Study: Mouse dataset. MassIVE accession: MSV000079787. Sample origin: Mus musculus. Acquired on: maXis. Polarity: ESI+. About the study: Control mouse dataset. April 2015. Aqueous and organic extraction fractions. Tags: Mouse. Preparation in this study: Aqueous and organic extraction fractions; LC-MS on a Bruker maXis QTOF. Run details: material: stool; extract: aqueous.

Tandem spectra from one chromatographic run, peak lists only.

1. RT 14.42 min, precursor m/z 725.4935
strong (>30%): 725.490
medium (5-30%): 524.343 117.090 706.138 438.284 230.149 409.272 554.366 681.730 550.698 133.091 675.084 583.902 496.344 321.194 722.234 571.711 681.439 697.729 680.478 682.957 592.376 702.468 215.145 244.170 591.921 367.199 507.653

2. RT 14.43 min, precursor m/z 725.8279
strong (>30%): 725.826
medium (5-30%): 403.251 681.708 554.354 681.657 722.473 706.148 641.503 681.477 663.413 554.389 483.518 515.323 666.148 243.157 612.939 691.393 724.219 707.157 426.274 438.267 232.113 460.794

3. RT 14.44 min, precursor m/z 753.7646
strong (>30%): 753.759 750.762 750.492 750.247
medium (5-30%): 750.523 751.499 750.505 741.920 739.217 750.712 751.747 751.546 740.257 686.439 740.495 532.368 560.371 729.020 733.218 714.759 526.365 351.727 715.466 719.892 459.953 726.481 747.014 432.764

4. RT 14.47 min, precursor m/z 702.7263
strong (>30%): 699.452 702.723 576.380 389.259 461.294 659.426 447.292 699.974 521.809 313.189 411.275 691.744 412.258 430.940 586.689 692.205 503.337 692.467 583.425 685.701 681.959

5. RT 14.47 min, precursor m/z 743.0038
strong (>30%): 740.839 740.508 740.163 743.000 741.174 741.504
medium (5-30%): 739.744 739.993 728.473 703.979 728.236 740.722 740.997 702.732 717.695 561.687 604.411 718.500 249.177 437.226 570.390 301.951 575.406 740.759 681.949 716.576 577.805 687.506

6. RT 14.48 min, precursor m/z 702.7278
strong (>30%): 702.732
medium (5-30%): 700.228 566.049 699.479 505.329 439.289 663.454 699.995 525.841 444.283 502.350 389.241 488.331 353.209 411.919 554.859 372.912 659.441 545.873 576.887 484.333 518.361 522.997 639.172 700.448 562.867

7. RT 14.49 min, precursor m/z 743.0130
strong (>30%): 740.504 740.835 743.004 740.169 741.179
medium (5-30%): 741.505 739.504 739.994 409.265 206.137 503.303 739.756 582.018 557.032 311.185 739.602 728.487 731.743 338.190 349.196 415.266 728.006 736.261 730.914 740.965 325.207 527.668 740.745

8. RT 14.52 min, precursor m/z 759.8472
strong (>30%): 759.854
medium (5-30%): 742.759 740.505 722.474 717.510 354.797 706.467 758.013 755.852 743.501 757.248 754.232 756.499 619.748 754.627 718.224 742.993 362.732 398.204 483.991 274.192 437.775 680.987 756.847 651.081 757.341 387.910 490.792

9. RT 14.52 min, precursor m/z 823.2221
strong (>30%): 823.220
medium (5-30%): 742.793 342.235 570.888 780.057 718.734 313.203 226.947 438.778 707.992 692.451 744.486 774.174 738.347 770.521 567.014 769.516 779.713 353.209 803.031 706.441 244.167 546.857 630.391 164.059 732.480 740.853 133.086

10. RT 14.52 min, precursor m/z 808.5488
strong (>30%): 808.545
medium (5-30%): 765.006 759.842 790.280 779.541 464.883 717.252 750.188 754.752 761.273 505.853 697.708 435.945 681.704 769.797 790.793 721.159 726.167 351.233 805.279 759.495 768.257 772.245 696.957 765.754 788.205 790.536 339.880

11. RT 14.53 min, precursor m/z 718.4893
strong (>30%): 716.982 718.480 438.282 380.248
medium (5-30%): 525.345 715.898 545.360 641.429 496.321 175.133 554.378 320.882 681.451 467.816 703.265 467.310 328.193 447.291 702.732 716.197 450.289 663.479 706.224 333.213 475.299 513.332 680.722 405.296

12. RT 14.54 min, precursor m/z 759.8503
strong (>30%): 759.850
medium (5-30%): 717.485 742.500 718.220 285.091 635.393 743.722 706.490 717.730 757.787 584.873 714.494 732.481 740.192 493.415 740.262 745.378 756.306 693.467 718.742 742.571 758.283 715.484 720.924 532.690 680.982 757.255 157.104
